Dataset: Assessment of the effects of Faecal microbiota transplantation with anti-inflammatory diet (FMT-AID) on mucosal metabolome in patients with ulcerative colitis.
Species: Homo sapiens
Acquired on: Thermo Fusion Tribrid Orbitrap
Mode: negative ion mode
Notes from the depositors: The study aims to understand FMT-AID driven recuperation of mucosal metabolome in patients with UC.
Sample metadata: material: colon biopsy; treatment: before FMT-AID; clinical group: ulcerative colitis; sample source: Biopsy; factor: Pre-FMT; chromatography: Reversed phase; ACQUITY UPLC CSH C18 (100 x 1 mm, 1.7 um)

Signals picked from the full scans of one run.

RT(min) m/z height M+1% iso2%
1.26 217.8834 3.7e4 - -
1.26 211.8940 2.4e4 - -
1.26 260.9252 2.3e4 - -
1.26 159.8600 1.9e4 - -
1.26 164.8394 1.8e4 - -
1.26 169.8994 1.6e4 - -
1.26 251.8632 1.6e4 - -
1.26 249.8661 1.5e4 - -
1.26 243.9683 1.4e4 - -
1.26 224.8428 1.4e4 - -
1.26 448.0866 1.1e4 - -
1.26 287.0523 9.1e3 - -
1.29 161.0263 8.7e4 - -
1.29 186.0456 5.9e4 - -
1.29 125.0010 4.8e4 - -
1.29 114.0243 4.1e4 - -
1.29 197.8126 2.4e4 - -
1.29 160.0299 2.1e4 - -
1.29 270.9540 1.8e4 - -
1.29 126.9981 1.6e4 - -
1.29 239.7605 1.5e4 - -
1.29 266.9890 1.4e4 - -
1.29 199.8356 1.2e4 - -
1.29 307.0481 1.2e4 - -
1.29 182.9231 1.1e4 - -
1.32 173.0050 8.0e4 - -
1.32 96.9714 3.6e4 - -
1.32 190.0181 1.3e4 - -
1.32 172.0616 1.2e4 - -
1.32 144.0302 1.1e4 - -
1.32 277.8869 1.1e4 - -
1.32 194.9872 1.0e4 - -
1.35 223.8316 7.1e4 - -
1.35 89.0260 5.0e4 - -
1.35 275.8897 3.8e4 - -
1.35 216.9191 2.9e4 - -
1.35 233.0083 2.7e4 - -
1.35 318.9968 2.2e4 - -
1.35 187.0725 2.0e4 - -
1.35 194.9519 1.6e4 - -
1.35 188.8660 1.5e4 - -
1.35 225.8287 1.3e4 - -
1.35 286.8434 1.2e4 - -
1.35 416.9738 1.2e4 - -
1.35 322.9255 1.0e4 - -
1.35 158.9253 9.5e3 - -
1.38 221.8345 1.1e5 - -
1.38 198.9179 7.0e4 - -
1.38 252.9054 6.2e4 - -
1.38 336.8876 4.9e4 26 -
1.38 89.0148 4.5e4 - -
1.38 195.8054 2.0e4 - -
1.38 314.8964 1.8e4 - -
1.38 434.8644 1.8e4 - -
1.38 390.9007 1.7e4 - -
1.38 428.8476 1.7e4 - -
1.38 383.8089 1.6e4 - -
1.38 270.8675 1.5e4 - -
1.38 194.9414 1.5e4 - -
1.38 403.7936 1.3e4 - -
1.38 194.9006 1.3e4 - -
1.38 316.8541 1.2e4 - -
1.38 443.8120 1.1e4 - -
1.38 184.9857 1.1e4 - -
1.38 454.9767 1.0e4 - -
1.41 159.9652 4.6e4 - -
1.41 231.8634 3.8e4 - -
1.41 274.8874 3.7e4 - -
1.41 103.0035 2.7e4 - -
1.41 283.8349 2.1e4 - -
1.41 136.9176 2.1e4 - -
1.41 89.0268 1.6e4 - -
1.41 341.7935 1.5e4 - -
1.41 276.8843 1.4e4 - -
1.41 218.8960 1.3e4 - -
1.41 172.9857 1.2e4 - -
1.41 96.9720 1.2e4 - -
1.41 161.9136 1.2e4 - -
1.41 343.7906 1.1e4 - -
1.41 186.8656 1.1e4 - -
1.41 159.9391 9.4e3 - -
1.41 287.9952 9.2e3 - -
1.44 164.9570 6.7e4 - -
1.44 216.8989 4.7e4 - -
1.44 96.9714 3.8e4 - -
1.44 96.9800 3.6e4 - -
1.44 91.0129 2.8e4 - -
1.44 241.8922 2.8e4 - -
1.44 214.8841 1.7e4 - -
1.44 233.8604 1.3e4 - -
1.44 198.8883 8.7e3 - -
1.47 208.9833 7.2e4 - -
1.47 212.8870 2.4e4 - -
1.47 181.9473 2.2e4 - -
1.47 226.9277 1.7e4 - -
1.47 175.0724 1.1e4 - -
1.47 281.8459 9.6e3 - -
1.50 157.0118 7.6e4 - -
1.50 223.9181 6.1e4 - -
1.50 148.9800 5.1e4 - -
1.50 201.0381 3.2e4 - -
1.50 239.9130 2.5e4 - -
1.50 112.0403 2.0e4 - -
1.50 225.9152 1.9e4 - -
1.50 126.9049 1.4e4 - -
1.50 294.0000 1.2e4 - -
1.50 261.0268 9.2e3 - -
1.52 208.9536 6.2e4 - -
1.52 218.9825 3.8e4 - -
1.52 127.8702 3.8e4 - -
1.52 233.9470 3.6e4 - -
1.52 197.8379 2.6e4 - -
1.52 231.9996 2.2e4 - -
1.52 195.8405 2.1e4 - -
1.52 316.9813 1.8e4 - -
1.52 210.9507 1.7e4 - -
1.52 114.0196 1.6e4 - -
1.52 166.0179 1.6e4 - -
1.52 122.8941 1.5e4 - -
1.52 215.0675 1.2e4 - -
1.52 245.0070 1.1e4 - -
1.52 216.8896 1.0e4 - -
1.52 197.0685 8.0e3 - -
1.55 322.0448 5.0e4 - -
1.55 135.9019 2.8e4 - -
1.55 222.8299 2.7e4 - -
1.55 195.8155 2.7e4 - -
1.55 613.1407 1.8e4 - -
1.55 199.7999 1.6e4 - -
1.55 258.8924 1.0e4 - -
1.55 121.9439 1.0e4 - -
1.58 198.8084 1.2e5 16 50
1.58 138.9332 8.5e4 - -
1.58 197.8027 3.9e4 - -
1.58 441.6814 3.4e4 - -
1.58 439.6846 2.9e4 - -
1.58 443.6785 2.0e4 - -
1.58 148.9621 2.0e4 - -
1.58 204.9886 1.5e4 - -
1.58 437.6876 1.4e4 - -
1.58 159.0299 1.1e4 - -
1.58 158.8466 1.0e4 - -
1.58 181.9175 1.0e4 - -
1.58 141.0192 9.6e3 - -
1.61 346.0561 6.9e4 13 -
1.61 197.9024 5.1e4 - -
1.61 199.8995 1.7e4 - -
1.61 232.9149 1.5e4 - -
1.61 150.0230 1.1e4 - -
1.61 404.6552 9.5e3 - -
1.61 406.6523 9.4e3 - -
1.61 184.9387 9.3e3 - -
1.61 261.0731 8.6e3 - -
1.61 260.7675 7.9e3 - -
1.64 225.8974 1.2e5 - -
1.64 197.8135 4.3e4 - -
1.64 195.8165 4.0e4 - -
1.64 140.9303 2.6e4 - -
1.64 256.9966 2.0e4 - -
1.64 200.9038 1.9e4 - -
1.64 197.8011 1.6e4 - -
1.64 188.9076 1.4e4 - -
1.64 235.0086 1.1e4 - -
1.64 172.8679 9.5e3 - -
1.64 230.0169 9.5e3 - -
1.64 212.8571 9.4e3 - -
1.64 224.8831 8.8e3 - -
1.64 128.8814 8.7e3 - -
1.64 195.8196 8.3e3 - -
1.67 217.8657 1.1e5 - -
1.67 196.8115 9.5e4 10 -
1.67 125.8731 5.7e4 - -
1.67 266.9466 3.7e4 - -
1.67 211.8309 2.0e4 - -
1.67 219.8627 1.9e4 - -
1.67 249.0033 1.8e4 - -
1.67 222.8860 1.5e4 - -
1.67 170.8708 1.4e4 - -
1.67 270.9852 1.3e4 - -
1.67 190.8751 1.2e4 - -
1.67 167.0252 1.1e4 - -
1.67 172.8712 1.1e4 - -
1.67 226.8242 9.9e3 - -
1.67 168.9439 9.4e3 - -
1.67 140.0117 9.1e3 - -
1.67 318.7045 8.4e3 - -
1.67 262.7646 8.4e3 - -
1.70 154.8985 1.2e5 - -
1.70 224.9799 1.0e5 - -
1.70 156.8955 8.6e4 - -
1.70 335.0497 5.3e4 - -
1.70 161.8499 4.6e4 - -
1.70 202.9978 3.0e4 - -
1.70 226.9769 3.0e4 - -
1.70 294.0292 2.8e4 - -
1.70 187.8735 2.7e4 - -
1.70 217.0831 2.5e4 - -
1.70 168.0181 2.3e4 - -
1.70 264.9888 2.2e4 - -
1.70 240.9748 2.1e4 - -
